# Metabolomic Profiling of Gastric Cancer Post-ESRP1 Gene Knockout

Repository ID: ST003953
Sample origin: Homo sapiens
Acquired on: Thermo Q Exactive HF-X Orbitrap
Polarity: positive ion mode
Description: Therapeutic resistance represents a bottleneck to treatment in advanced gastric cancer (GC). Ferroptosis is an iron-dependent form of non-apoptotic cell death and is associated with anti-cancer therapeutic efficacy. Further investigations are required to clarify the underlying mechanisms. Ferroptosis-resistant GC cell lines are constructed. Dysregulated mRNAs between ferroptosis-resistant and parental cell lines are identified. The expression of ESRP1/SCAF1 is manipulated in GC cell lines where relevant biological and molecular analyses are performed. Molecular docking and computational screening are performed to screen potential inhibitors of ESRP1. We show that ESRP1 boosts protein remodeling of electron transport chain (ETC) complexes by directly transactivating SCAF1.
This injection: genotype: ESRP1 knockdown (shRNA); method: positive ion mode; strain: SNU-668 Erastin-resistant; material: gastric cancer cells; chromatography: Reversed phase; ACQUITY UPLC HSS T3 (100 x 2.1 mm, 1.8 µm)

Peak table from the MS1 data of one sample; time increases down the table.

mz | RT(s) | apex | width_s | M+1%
107.0494 | 103 | 8.6e6 | 4 | 9
88.0761 | 103 | 6.7e6 | 17 | -
166.0943 | 103 | 5.8e6 | 9 | -
166.0458 | 103 | 4.9e6 | 8 | 12
166.0679 | 103 | 1.4e6 | 8 | -
84.0668 | 103 | 1.0e6 | 14 | -
132.9982 | 103 | 8.4e5 | 8 | -
119.0191 | 103 | 8.1e5 | 18 | -
85.0652 | 103 | 7.7e5 | 58 | -
166.1242 | 104 | 3.7e6 | 3 | -
79.0758 | 104 | 2.3e6 | 30 | -
166.1025 | 104 | 1.8e6 | 7 | -
94.0655 | 104 | 1.2e6 | 92 | -
105.0035 | 104 | 8.4e6 | 22 | -
161.0959 | 104 | 4.4e6 | 190 | -
120.0852 | 104 | 4.1e6 | 8 | -
120.0876 | 104 | 2.8e6 | 6 | -
105.0701 | 104 | 1.7e6 | 13 | -
77.0392 | 104 | 1.2e6 | 2 | -
82.0656 | 105 | 9.8e6 | 2 | -
73.0473 | 105 | 5.6e6 | 38 | -
221.1532 | 105 | 9.9e5 | 74 | -
84.0779 | 105 | 7.8e5 | 4 | -
166.1274 | 106 | 3.0e6 | 3 | -
120.1058 | 106 | 1.9e6 | 2 | -
130.0862 | 106 | 1.5e6 | 37 | -
77.0393 | 106 | 8.5e5 | 4 | -
84.0961 | 106 | 7.9e5 | 5 | -
166.0473 | 106 | 2.6e6 | 4 | -
87.9939 | 106 | 8.8e5 | 22 | -
95.0495 | 107 | 8.5e6 | 4 | -
114.0735 | 107 | 7.3e6 | 16 | -
127.1118 | 107 | 1.7e6 | 108 | -
120.0573 | 107 | 1.7e6 | 5 | -
107.0011 | 107 | 1.6e6 | 47 | -
106.0043 | 107 | 1.5e6 | 42 | -
84.0669 | 107 | 9.6e5 | 6 | -
175.0015 | 108 | 7.1e6 | 28 | 6
114.0915 | 108 | 4.2e6 | 77 | -
111.1170 | 108 | 2.6e6 | 85 | -
95.0859 | 108 | 1.1e6 | 89 | -
120.1046 | 108 | 8.9e5 | 5 | -
114.0735 | 109 | 7.6e6 | 3 | -
90.5262 | 110 | 2.2e6 | 12 | -
87.0809 | 110 | 1.7e6 | 63 | -
110.0090 | 111 | 6.5e6 | 3 | -
90.9481 | 111 | 7.9e5 | 32 | -
105.0036 | 111 | 8.2e6 | 7 | -
103.1120 | 111 | 7.6e6 | 3 | -
118.0864 | 112 | 7.1e6 | 34 | -
116.0708 | 112 | 6.5e6 | 5 | -
97.0079 | 112 | 8.7e5 | 56 | -
163.0448 | 112 | 7.7e5 | 58 | -
82.0656 | 112 | 1.0e7 | 2 | -
88.0762 | 113 | 6.5e6 | 3 | -
119.0857 | 113 | 4.0e6 | 17 | -
82.0656 | 114 | 1.0e7 | 3 | -
105.0036 | 114 | 7.7e6 | 17 | -
104.1073 | 114 | 5.3e6 | 5 | 7
88.0761 | 114 | 5.9e6 | 2 | -
114.0915 | 114 | 4.4e6 | 6 | -
110.0089 | 115 | 7.0e6 | 5 | -
90.0554 | 115 | 3.2e6 | 10 | -
94.0455 | 115 | 1.9e6 | 13 | -
136.0756 | 115 | 8.6e5 | 13 | -
120.0657 | 116 | 1.9e6 | 20 | -
102.0916 | 117 | 5.7e6 | 2 | -
134.0447 | 117 | 1.2e6 | 16 | -
90.0554 | 118 | 2.8e6 | 9 | -
83.0379 | 118 | 9.9e5 | 14 | -
102.0916 | 118 | 5.5e6 | 5 | -
114.0915 | 119 | 5.2e6 | 4 | -
100.0247 | 119 | 3.8e6 | 18 | -
141.9585 | 119 | 2.5e6 | 97 | -
146.0297 | 119 | 1.3e6 | 75 | -
134.0447 | 119 | 9.9e5 | 7 | -
98.9845 | 119 | 7.5e6 | 17 | -
110.0089 | 119 | 7.2e6 | 5 | -
83.0380 | 120 | 1.4e6 | 6 | -
82.5376 | 120 | 9.8e6 | 6 | -
132.0767 | 120 | 2.6e6 | 12 | -
182.1035 | 120 | 1.0e6 | 30 | -
88.0761 | 121 | 6.7e6 | 4 | -
163.0388 | 121 | 4.7e6 | 310 | -
110.0089 | 122 | 7.2e6 | 3 | -
224.1277 | 122 | 5.5e6 | 40 | -
362.1549 | 123 | 1.6e6 | 10 | 17
83.0380 | 124 | 1.8e6 | 4 | -
116.0707 | 124 | 6.8e6 | 24 | -
109.1014 | 124 | 1.8e6 | 226 | -
82.5376 | 124 | 1.3e7 | 4 | -
222.1121 | 124 | 2.5e6 | 58 | -
103.1120 | 125 | 6.1e6 | 4 | -
195.1230 | 125 | 7.7e5 | 12 | -
200.0401 | 126 | 1.0e6 | 27 | -
152.0566 | 126 | 7.8e5 | 7 | -
94.5456 | 127 | 8.9e5 | 6 | -
110.0089 | 129 | 7.6e6 | 8 | -
114.0915 | 129 | 5.7e6 | 9 | -
79.0184 | 129 | 1.2e6 | 46 | -
